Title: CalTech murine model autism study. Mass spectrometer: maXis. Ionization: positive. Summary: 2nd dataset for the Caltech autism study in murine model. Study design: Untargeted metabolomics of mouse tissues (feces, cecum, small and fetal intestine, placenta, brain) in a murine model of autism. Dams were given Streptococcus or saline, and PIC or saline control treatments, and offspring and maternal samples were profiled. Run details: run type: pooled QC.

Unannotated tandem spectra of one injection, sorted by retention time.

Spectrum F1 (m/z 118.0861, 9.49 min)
  (118.0848, 100.0)
  (84.9474, 8.5)

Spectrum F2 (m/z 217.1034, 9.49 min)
  (217.1031, 100.0)
  (186.9904, 7.3)
  (176.9507, 7.1)
  (173.1014, 6.7)
  (170.9514, 5.5)
  (163.1079, 5.7)
  (140.8898, 7.5)
  (135.9203, 8.6)
  (133.9285, 16.5)
  (80.9496, 9.8)

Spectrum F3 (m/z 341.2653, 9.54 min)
  (341.2695, 100.0)
  (275.1635, 8.2)
  (273.0044, 9.3)
  (259.9374, 9.3)
  (258.8938, 9.9)
  (251.2706, 9.0)
  (225.0074, 8.5)
  (215.0949, 10.4)
  (166.1267, 8.7)
  (133.9205, 9.6)

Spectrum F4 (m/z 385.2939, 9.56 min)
  (375.9302, 81.3)
  (339.9155, 96.9)
  (331.2283, 78.2)
  (324.3340, 90.6)
  (270.7958, 93.8)
  (265.8953, 100.0)
  (211.9048, 100.0)
  (196.8819, 71.9)
  (181.9004, 71.9)
  (125.0238, 84.4)

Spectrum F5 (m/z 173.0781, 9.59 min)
  (173.0757, 100.0)
  (170.9441, 8.2)
  (154.9279, 8.5)
  (153.9568, 7.9)
  (151.9353, 7.3)
  (151.0443, 10.3)
  (150.0189, 10.3)
  (131.9285, 15.8)
  (131.0761, 12.1)
  (128.1053, 9.7)

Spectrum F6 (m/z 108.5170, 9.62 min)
  (107.0132, 44.4)
  (106.0034, 54.0)
  (87.0068, 100.0)

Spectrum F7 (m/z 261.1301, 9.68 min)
  (261.1313, 100.0)
  (254.2961, 13.3)
  (230.8860, 14.2)
  (224.8810, 16.1)
  (222.9927, 12.3)
  (218.9178, 18.5)
  (202.8955, 12.8)
  (189.9232, 12.8)
  (176.9735, 12.3)
  (167.0379, 13.7)

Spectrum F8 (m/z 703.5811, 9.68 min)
  (703.5772, 33.4)
  (514.6055, 3.3)
  (464.7140, 3.8)
  (401.7303, 3.5)
  (386.4080, 3.6)
  (185.0729, 5.0)
  (184.0727, 100.0)
  (184.0281, 3.6)
  (86.0947, 6.6)
  (85.1053, 4.1)

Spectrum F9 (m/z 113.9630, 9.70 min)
  (113.9649, 100.0)
  (108.0115, 45.7)
  (99.0042, 41.4)
  (81.9962, 37.1)
  (80.9962, 42.8)

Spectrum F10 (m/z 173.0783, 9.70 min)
  (173.0790, 100.0)
  (153.9719, 9.8)
  (149.9361, 12.5)
  (135.9810, 7.1)
  (133.9248, 9.4)
  (132.9597, 9.0)
  (131.9287, 11.8)
  (130.9665, 12.9)
  (130.9323, 7.5)
  (113.0914, 8.2)

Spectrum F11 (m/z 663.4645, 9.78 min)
  (663.4655, 100.0)
  (659.5161, 4.3)
  (616.6246, 2.6)
  (594.6793, 2.4)
  (582.8431, 3.1)
  (460.3015, 3.4)
  (432.8510, 2.8)
  (277.0685, 2.5)
  (264.2323, 2.6)
  (184.0699, 12.3)

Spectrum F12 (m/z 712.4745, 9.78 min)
  (712.4769, 22.5)
  (709.4922, 8.4)
  (680.4760, 8.3)
  (678.4681, 41.8)
  (666.4389, 6.3)
  (650.4051, 5.1)
  (649.4297, 11.5)
  (185.0727, 10.7)
  (184.0729, 100.0)
  (124.9979, 5.3)

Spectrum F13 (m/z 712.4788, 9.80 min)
  (712.4748, 26.7)
  (709.5264, 7.4)
  (679.4725, 15.1)
  (678.4718, 38.2)
  (649.4390, 15.9)
  (538.1492, 6.6)
  (366.2128, 7.4)
  (222.0867, 7.8)
  (184.0744, 100.0)
  (127.0061, 7.8)

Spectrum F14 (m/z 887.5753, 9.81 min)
  (630.5560, 13.9)
  (629.5423, 10.4)
  (628.5392, 47.5)
  (627.5352, 100.0)
  (625.5256, 6.8)
  (468.9336, 7.1)
  (342.3074, 18.2)
  (341.3112, 14.6)
  (269.2321, 8.2)
  (184.0720, 9.1)

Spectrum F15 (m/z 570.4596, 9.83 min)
  (570.4622, 100.0)
  (413.8378, 9.2)
  (372.2350, 15.1)
  (371.2245, 45.3)
  (336.8842, 8.9)
  (327.2109, 9.2)
  (265.1668, 12.9)
  (177.1089, 16.2)
  (133.0849, 28.0)
  (89.0589, 25.6)

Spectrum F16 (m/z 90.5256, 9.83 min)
  (88.0254, 19.5)
  (88.0036, 70.8)
  (87.0023, 100.0)
  (83.9947, 31.0)
  (79.0197, 36.3)
  (78.9984, 23.9)

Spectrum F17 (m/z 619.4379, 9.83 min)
  (619.4447, 100.0)
  (552.1760, 7.6)
  (512.4379, 7.4)
  (420.9610, 6.6)
  (412.8414, 7.0)
  (388.7434, 6.4)
  (280.8954, 6.6)
  (239.1106, 6.6)
  (186.9219, 7.4)
  (118.0866, 7.0)

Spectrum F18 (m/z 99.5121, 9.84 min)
  (97.0094, 100.0)
  (87.0015, 33.7)
  (79.0000, 30.5)
  (74.9720, 29.5)

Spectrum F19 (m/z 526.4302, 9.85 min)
  (526.4355, 90.4)
  (509.3986, 13.3)
  (480.7905, 15.5)
  (386.0392, 9.3)
  (328.2031, 9.6)
  (327.2010, 100.0)
  (177.1078, 10.8)
  (135.0040, 9.8)
  (133.0849, 30.0)
  (89.0575, 19.9)

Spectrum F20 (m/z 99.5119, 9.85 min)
  (97.0095, 100.0)
  (96.0076, 17.4)
  (88.0042, 97.8)
  (87.0042, 79.3)

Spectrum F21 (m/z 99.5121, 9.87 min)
  (97.0104, 33.9)
  (96.9952, 10.4)
  (96.0064, 21.7)
  (92.9454, 20.9)
  (88.0048, 100.0)
  (87.0054, 41.7)
  (82.9982, 20.0)
  (77.9977, 26.1)

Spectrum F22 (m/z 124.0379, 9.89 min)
  (124.0381, 100.0)
  (115.9714, 3.4)
  (78.0309, 14.2)

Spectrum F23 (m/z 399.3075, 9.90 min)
  (399.3068, 100.0)
  (376.9646, 2.9)
  (332.8279, 2.8)
  (331.2155, 5.2)
  (303.1815, 2.7)
  (295.0772, 2.9)
  (291.8706, 2.8)
  (236.9349, 2.8)
  (209.9401, 2.7)
  (174.9911, 3.6)

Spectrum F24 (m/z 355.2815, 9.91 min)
  (355.2805, 100.0)
  (331.3048, 5.0)
  (323.2154, 5.2)
  (310.9319, 5.0)
  (306.9207, 4.9)
  (205.0014, 5.0)
  (186.0991, 5.0)
  (175.9438, 5.5)
  (159.0054, 4.7)
  (77.0062, 4.9)

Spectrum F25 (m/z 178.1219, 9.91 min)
  (178.1203, 100.0)
  (168.0951, 4.5)
  (160.0900, 5.5)
  (155.9755, 4.8)
  (153.9432, 6.3)
  (138.0894, 8.1)
  (136.9304, 6.0)
  (135.9227, 15.6)
  (125.9646, 6.8)
  (119.0499, 10.8)

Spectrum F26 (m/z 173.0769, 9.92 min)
  (173.0754, 100.0)
  (168.0232, 12.3)
  (167.9726, 11.9)
  (154.9604, 19.2)
  (153.9597, 9.1)
  (149.9399, 25.6)
  (147.0968, 9.1)
  (133.9239, 11.4)
  (116.9298, 11.0)
  (115.9639, 10.0)

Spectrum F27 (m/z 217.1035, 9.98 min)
  (217.1048, 100.0)
  (194.9656, 11.2)
  (194.0216, 5.5)
  (176.9503, 5.9)
  (170.9866, 5.5)
  (140.0010, 4.8)
  (133.9298, 11.4)
  (115.9585, 5.5)
  (92.9032, 5.5)
  (81.0706, 5.9)

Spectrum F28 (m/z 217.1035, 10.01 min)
  (217.1040, 100.0)
  (205.8833, 7.0)
  (188.9919, 7.0)
  (170.1450, 8.7)
  (151.9367, 7.0)
  (135.9248, 8.1)
  (134.9996, 10.5)
  (133.9284, 10.2)
  (113.0275, 8.1)
  (98.9764, 7.6)

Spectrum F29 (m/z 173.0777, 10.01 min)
  (173.0778, 100.0)
  (165.0058, 13.3)
  (154.9730, 17.2)
  (149.9357, 11.6)
  (148.9895, 10.2)
  (135.9198, 11.2)
  (131.9516, 11.2)
  (131.9302, 12.3)
  (115.0046, 11.2)
  (99.8775, 12.6)

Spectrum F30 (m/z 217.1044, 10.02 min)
  (217.1012, 100.0)
  (194.9169, 9.0)
  (180.1090, 7.9)
  (174.9584, 9.9)
  (144.0739, 7.4)
  (143.9683, 7.9)
  (133.9538, 7.9)
  (133.9194, 9.3)
  (115.9649, 9.0)
  (101.0991, 11.8)
